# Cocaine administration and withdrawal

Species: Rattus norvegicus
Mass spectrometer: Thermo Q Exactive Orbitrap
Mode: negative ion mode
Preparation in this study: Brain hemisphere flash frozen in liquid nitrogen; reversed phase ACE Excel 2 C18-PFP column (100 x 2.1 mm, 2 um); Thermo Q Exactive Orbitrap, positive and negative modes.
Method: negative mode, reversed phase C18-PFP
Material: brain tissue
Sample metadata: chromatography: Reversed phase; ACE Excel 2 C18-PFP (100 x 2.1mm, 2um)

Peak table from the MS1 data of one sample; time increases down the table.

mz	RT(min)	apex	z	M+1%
812.6	5.69	9.4e3	-	-
934.7	5.69	8.4e3	-	-
769.7	5.69	7.6e3	-	-
430.2	5.69	7.2e3	-	-
531.5	5.69	6.9e3	-	-
334.4	5.69	2.7e4	-	-
807.3	5.69	1.9e4	-	-
965.7	5.69	1.8e4	-	-
870.6	5.69	1.4e4	-	-
987.3	5.69	1.2e4	-	-
663.7	5.69	8.6e3	-	-
920.9	5.69	7.4e3	-	-
941.1	5.69	6.3e3	-	-
215.2	5.69	5.9e3	-	-
429.1	5.69	5.9e3	-	-
763.6	5.69	5.7e3	-	-
818.8	5.70	2.4e4	-	-
336.4	5.70	1.9e4	-	-
731.5	5.70	1.4e4	-	-
806.8	5.70	1.3e4	-	-
708.3	5.70	7.3e3	-	-
785.7	5.70	6.0e3	-	-
927.8	5.71	1.6e4	-	-
828.7	5.71	1.1e4	-	-
741.8	5.71	1.1e4	-	-
280.7	5.71	9.2e3	-	-
922.6	5.71	9.1e3	-	-
245.2	5.71	8.9e3	-	-
395.2	5.71	7.7e3	-	-
410.5	5.71	7.6e3	-	-
534.9	5.71	6.2e3	-	-
355.4	5.71	5.6e3	-	-
956.6	5.72	3.3e4	-	-
837.5	5.72	2.4e4	-	-
881.6	5.72	1.4e4	-	-
667.5	5.72	1.3e4	1	51
251.2	5.72	1.3e4	-	-
300.4	5.72	1.2e4	-	-
807.7	5.72	1.2e4	-	-
975.1	5.72	1.1e4	1	55
335.4	5.72	1.0e4	-	-
225.2	5.72	9.2e3	-	-
598.3	5.72	7.9e3	-	-
751.0	5.72	7.7e3	-	-
399.2	5.72	7.5e3	-	-
449.5	5.72	5.8e3	-	-
882.1	5.72	1.1e4	-	-
846.7	5.72	1.0e4	-	-
941.4	5.72	1.0e4	-	-
418.5	5.72	9.5e3	-	-
962.0	5.72	9.4e3	-	-
681.6	5.72	5.8e3	-	-
979.4	5.73	3.7e4	1	78
543.9	5.73	2.5e4	-	-
731.2	5.73	2.3e4	-	-
915.9	5.73	2.2e4	-	-
536.2	5.73	2.0e4	1	35
690.8	5.73	1.4e4	-	-
942.9	5.73	1.2e4	-	-
799.7	5.73	6.6e3	-	-
671.5	5.73	5.6e3	-	-
834.6	5.74	1.8e4	-	-
693.4	5.74	1.5e4	-	-
773.5	5.74	1.3e4	-	-
848.5	5.74	1.1e4	-	-
575.3	5.74	9.8e3	-	-
393.4	5.74	9.0e3	-	-
636.8	5.74	7.6e3	-	-
588.5	5.74	7.3e3	-	-
680.1	5.74	7.2e3	-	-
349.3	5.74	6.7e3	-	-
377.3	5.74	6.1e3	-	-
677.6	5.74	6.0e3	-	-
254.4	5.74	5.6e3	-	-
964.2	5.74	1.6e4	-	-
496.4	5.74	1.5e4	-	-
937.7	5.74	1.3e4	-	-
457.3	5.74	9.2e3	-	-
817.7	5.74	9.0e3	-	-
711.4	5.74	7.9e3	-	-
866.6	5.74	7.1e3	-	-
842.5	5.74	5.8e3	-	-
873.0	5.75	2.2e4	-	-
685.6	5.75	2.1e4	-	-
994.2	5.75	1.6e4	-	-
829.8	5.75	1.2e4	-	-
970.8	5.75	1.1e4	-	-
950.3	5.75	1.1e4	-	-
871.7	5.75	1.1e4	-	-
644.0	5.75	9.1e3	-	-
716.8	5.75	8.7e3	-	-
676.6	5.75	8.4e3	-	-
794.3	5.75	8.1e3	-	-
250.6	5.75	6.3e3	-	-
556.3	5.75	6.0e3	-	-
921.4	5.75	5.9e3	-	-
459.5	5.76	3.5e4	-	-
912.9	5.76	2.3e4	-	-
518.5	5.76	1.8e4	-	-
282.7	5.76	1.7e4	-	-
946.1	5.76	1.0e4	1	78
239.2	5.76	9.7e3	-	-
493.5	5.76	9.3e3	-	-
802.9	5.76	9.3e3	-	-
741.5	5.76	8.1e3	-	-
933.8	5.76	7.5e3	-	-
466.3	5.76	7.3e3	-	-
383.5	5.76	6.8e3	-	-
684.5	5.76	6.2e3	-	-
600.8	5.76	5.8e3	-	-
748.4	5.76	5.5e3	-	-
859.6	5.77	3.4e4	-	-
460.5	5.77	2.6e4	-	-
564.4	5.77	2.6e4	1	58
601.8	5.77	1.8e4	1	41
663.7	5.77	1.7e4	-	-
408.1	5.77	1.5e4	-	-
421.3	5.77	1.3e4	-	-
963.5	5.77	1.2e4	-	-
939.4	5.77	1.1e4	-	-
499.5	5.77	7.2e3	-	-
713.5	5.77	7.1e3	-	-
443.4	5.77	6.8e3	-	-
313.2	5.77	6.7e3	-	-
679.2	5.77	6.4e3	-	-
315.3	5.77	3.8e4	1	26
872.5	5.77	2.0e4	-	-
374.6	5.77	2.0e4	-	-
664.8	5.77	1.4e4	1	62
988.5	5.77	1.4e4	-	-
996.0	5.77	1.3e4	-	-
554.3	5.77	1.3e4	-	-
323.4	5.77	1.2e4	-	-
964.8	5.77	1.2e4	-	-
501.4	5.77	1.1e4	-	-
492.4	5.77	1.0e4	-	-
932.3	5.77	9.5e3	-	-
535.6	5.77	7.3e3	-	-
324.5	5.77	7.3e3	-	-
264.1	5.77	6.3e3	-	-
308.5	5.77	5.8e3	-	-
860.6	5.78	3.5e4	-	-
926.1	5.78	2.1e4	1	53
407.3	5.78	1.9e4	-	-
406.6	5.78	1.8e4	-	-
977.5	5.78	7.3e3	-	-
775.5	5.78	7.2e3	-	-
823.7	5.78	6.9e3	-	-
880.4	5.78	6.9e3	-	-
704.6	5.78	6.2e3	-	-
777.0	5.78	5.9e3	-	-
314.2	5.79	1.4e4	-	-
821.3	5.79	1.3e4	-	-
502.6	5.79	8.3e3	-	-
702.4	5.79	8.1e3	-	-
712.5	5.79	7.7e3	-	-
820.2	5.79	6.4e3	-	-
201.1	5.79	6.1e3	-	-
813.7	5.79	5.9e3	-	-
434.5	5.79	5.6e3	-	-
982.0	5.79	1.5e4	-	-
960.8	5.79	1.4e4	-	-
966.1	5.79	1.3e4	-	-
985.7	5.79	1.3e4	-	-
790.8	5.79	1.2e4	-	-
931.3	5.79	1.2e4	-	-
977.9	5.79	1.1e4	-	-
881.0	5.79	1.1e4	-	-
643.5	5.79	9.4e3	-	-
630.7	5.79	9.3e3	-	-
666.3	5.79	8.0e3	-	-
482.4	5.79	7.2e3	-	-
700.7	5.79	6.7e3	-	-
953.6	5.79	6.4e3	-	-
904.4	5.80	3.1e4	-	-
394.2	5.80	2.7e4	-	-
972.0	5.80	1.7e4	-	-
826.6	5.80	1.3e4	-	-
730.4	5.80	1.2e4	-	-
937.3	5.80	1.1e4	-	-
772.5	5.80	1.0e4	-	-
750.7	5.80	9.0e3	-	-
948.1	5.80	7.5e3	-	-
798.7	5.80	7.2e3	-	-
733.6	5.80	5.7e3	-	-
796.0	5.81	1.8e4	-	-
920.0	5.81	1.3e4	-	-
949.0	5.81	1.0e4	-	-
291.3	5.81	2.2e4	1	28
382.9	5.81	2.2e4	-	-
227.2	5.81	1.6e4	-	-
857.5	5.81	1.5e4	1	79
273.1	5.81	1.4e4	-	-
883.8	5.81	1.4e4	-	-
909.8	5.81	1.3e4	-	-
908.5	5.81	1.1e4	-	-
830.9	5.81	1.1e4	-	-
805.0	5.81	9.4e3	-	-
992.1	5.82	1.6e4	-	-
393.5	5.82	1.5e4	-	-
851.7	5.82	1.4e4	-	-
853.7	5.82	1.2e4	-	-
349.6	5.82	9.9e3	-	-
326.7	5.82	9.9e3	-	-
984.3	5.82	8.5e3	-	-
228.4	5.82	8.0e3	-	-
371.2	5.82	7.7e3	-	-
798.2	5.82	7.5e3	-	-
570.0	5.82	7.5e3	-	-
932.9	5.82	7.5e3	-	-
918.6	5.82	7.1e3	-	-
187.1	5.82	6.4e3	-	-
819.6	5.83	1.5e4	-	-
397.3	5.83	1.0e4	-	-
690.4	5.83	1.0e4	-	-
441.4	5.83	1.0e4	-	-
763.3	5.83	6.4e3	-	-
891.3	5.84	3.5e4	1	37
959.7	5.84	1.9e4	-	-
980.0	5.84	1.7e4	1	99
999.1	5.84	9.2e3	-	-
341.3	5.84	8.8e3	-	-
973.2	5.84	8.7e3	-	-
806.2	5.84	8.5e3	1	47
741.9	5.84	7.2e3	-	-
793.8	5.84	7.1e3	-	-
755.6	5.84	6.1e3	-	-
653.1	5.84	5.6e3	-	-
765.0	5.84	5.5e3	-	-
913.2	5.85	2.0e4	-	-
981.9	5.85	1.9e4	-	-
958.3	5.85	1.7e4	-	-
129.0	5.85	1.5e4	-	-
871.4	5.85	1.3e4	-	-
971.4	5.85	1.2e4	-	-
978.7	5.85	1.2e4	-	-
951.8	5.85	1.2e4	-	-
942.3	5.85	9.9e3	-	-
935.3	5.85	8.7e3	-	-
907.0	5.85	7.4e3	-	-
840.5	5.85	7.4e3	-	-
327.5	5.85	7.4e3	-	-
381.4	5.85	6.7e3	-	-
770.7	5.85	6.3e3	-	-
400.4	5.85	3.2e4	-	-
968.2	5.85	1.6e4	-	-
944.3	5.85	1.6e4	-	-
946.1	5.85	1.5e4	-	-
954.3	5.85	1.4e4	-	-
930.4	5.85	1.3e4	-	-
995.2	5.85	1.0e4	-	-
452.3	5.85	8.7e3	-	-
167.0	5.85	8.3e3	-	-
963.0	5.85	7.2e3	-	-
545.4	5.85	5.9e3	-	-
808.6	5.86	2.1e4	1	62
826.2	5.86	1.7e4	-	-
956.5	5.86	1.4e4	1	92
939.7	5.86	1.3e4	-	-
906.5	5.86	1.1e4	-	-
828.1	5.86	1.0e4	-	-
85.0	5.86	1.0e4	-	-
921.7	5.86	8.8e3	-	-
996.6	5.86	8.1e3	1	98
801.5	5.86	6.3e3	-	-
803.3	5.86	6.0e3	-	-
949.5	5.86	5.9e3	-	-
401.1	5.87	3.0e4	1	23
958.8	5.87	2.4e4	-	-
356.4	5.87	1.9e4	-	-
846.3	5.87	1.8e4	-	-
908.9	5.87	1.5e4	-	-
986.9	5.87	1.0e4	-	-
935.7	5.87	8.8e3	-	-
824.7	5.87	8.8e3	-	-
625.5	5.87	8.3e3	-	-
974.1	5.87	8.1e3	-	-
839.7	5.87	7.3e3	-	-
705.9	5.87	7.1e3	-	-
758.2	5.87	7.1e3	-	-
704.8	5.87	6.3e3	-	-
900.2	5.87	3.5e4	-	-
910.2	5.87	2.0e4	-	-
872.7	5.87	1.5e4	-	-
936.3	5.87	1.3e4	-	-
782.7	5.87	1.2e4	-	-
932.0	5.87	1.1e4	-	-
689.0	5.87	1.1e4	-	-
940.3	5.87	1.1e4	-	-
619.6	5.87	8.5e3	-	-
622.8	5.87	7.6e3	-	-
822.5	5.87	7.2e3	-	-
399.2	5.87	6.9e3	-	-
855.7	5.87	5.8e3	-	-
980.4	5.88	2.3e4	-	-
631.6	5.88	1.9e4	-	-
369.5	5.88	1.8e4	-	-
988.2	5.88	1.5e4	-	-
953.4	5.88	1.1e4	-	-
893.3	5.88	1.1e4	1	80
827.6	5.88	1.1e4	-	-
466.4	5.88	1.1e4	-	-
183.2	5.88	8.8e3	-	-
975.1	5.88	8.3e3	1	81
664.8	5.88	7.4e3	-	-
856.5	5.88	6.9e3	-	-
479.5	5.88	6.6e3	-	-
340.4	5.88	5.8e3	-	-
370.2	5.89	1.9e4	-	-
927.0	5.89	1.3e4	-	-
919.5	5.89	1.1e4	-	-
948.8	5.89	9.5e3	-	-
388.5	5.89	8.7e3	-	-
963.6	5.89	8.7e3	-	-
606.1	5.89	7.2e3	-	-
796.5	5.89	7.1e3	-	-
844.5	5.89	6.9e3	-	-
657.4	5.89	6.5e3	-	-
596.2	5.89	2.5e4	1	36
326.4	5.89	2.0e4	-	-
943.9	5.89	1.5e4	-	-
743.6	5.89	1.4e4	-	-
773.6	5.89	1.2e4	-	-
714.7	5.89	1.1e4	-	-
665.5	5.89	9.5e3	-	-
775.5	5.89	9.4e3	-	-
606.9	5.89	7.7e3	-	-
800.5	5.89	7.3e3	-	-
582.2	5.90	2.7e4	1	37
883.3	5.90	2.1e4	1	65
404.4	5.90	1.4e4	-	-
933.3	5.90	1.3e4	-	-
770.2	5.90	1.1e4	-	-
973.7	5.90	1.1e4	1	63
982.8	5.90	1.0e4	-	-
907.5	5.90	1.0e4	-	-
934.7	5.90	1.0e4	-	-
763.6	5.90	9.6e3	-	-
963.1	5.90	9.1e3	-	-
603.9	5.90	7.7e3	-	-
795.3	5.90	6.2e3	-	-
923.9	5.91	2.6e4	-	-
632.7	5.91	2.3e4	-	-
892.2	5.91	2.3e4	-	-
789.6	5.91	2.1e4	-	-
719.5	5.91	1.5e4	-	-
955.3	5.91	1.5e4	-	-
241.2	5.91	1.3e4	-	-
920.4	5.91	1.3e4	1	50
992.9	5.91	1.2e4	-	-
911.2	5.91	1.1e4	-	-
650.8	5.91	1.1e4	-	-
394.0	5.91	8.5e3	-	-
734.1	5.91	8.2e3	-	-
461.5	5.91	6.3e3	-	-
337.5	5.92	3.8e4	1	32
570.1	5.92	3.8e4	1	38
673.7	5.92	3.4e4	-	-
980.8	5.92	2.1e4	-	-
958.1	5.92	2.1e4	-	-
850.8	5.92	1.4e4	-	-
878.8	5.92	1.2e4	-	-
845.8	5.92	1.1e4	-	-
382.3	5.92	1.1e4	-	-
922.3	5.92	1.0e4	-	-
721.5	5.92	8.5e3	-	-
752.6	5.92	6.5e3	-	-
336.4	5.92	6.2e3	-	-
897.1	5.92	3.7e4	-	-
569.8	5.92	3.3e4	-	-
433.3	5.92	2.9e4	-	-
913.3	5.92	2.7e4	-	-
309.3	5.92	1.4e4	-	-
943.0	5.92	1.4e4	-	-
957.3	5.92	8.6e3	-	-
639.2	5.92	8.6e3	-	-
540.9	5.92	8.3e3	-	-
310.4	5.92	8.2e3	-	-
988.9	5.92	8.2e3	-	-
766.6	5.92	8.1e3	-	-
398.2	5.92	7.5e3	-	-
777.5	5.92	6.3e3	1	79
353.2	5.93	2.4e4	-	-
914.7	5.93	1.7e4	-	-
173.0	5.93	1.5e4	-	-
724.7	5.93	1.0e4	-	-
748.6	5.93	1.0e4	-	-
629.3	5.93	9.1e3	-	-
784.7	5.93	8.0e3	-	-
895.7	5.93	6.3e3	-	-
541.8	5.94	2.2e4	-	-
970.2	5.94	1.8e4	1	88
184.1	5.94	1.6e4	-	-
966.9	5.94	1.5e4	-	-
995.3	5.94	1.4e4	1	65
848.6	5.94	1.4e4	-	-
978.0	5.94	1.2e4	-	-
796.0	5.94	1.2e4	-	-
924.1	5.94	1.1e4	-	-
747.6	5.94	1.1e4	-	-
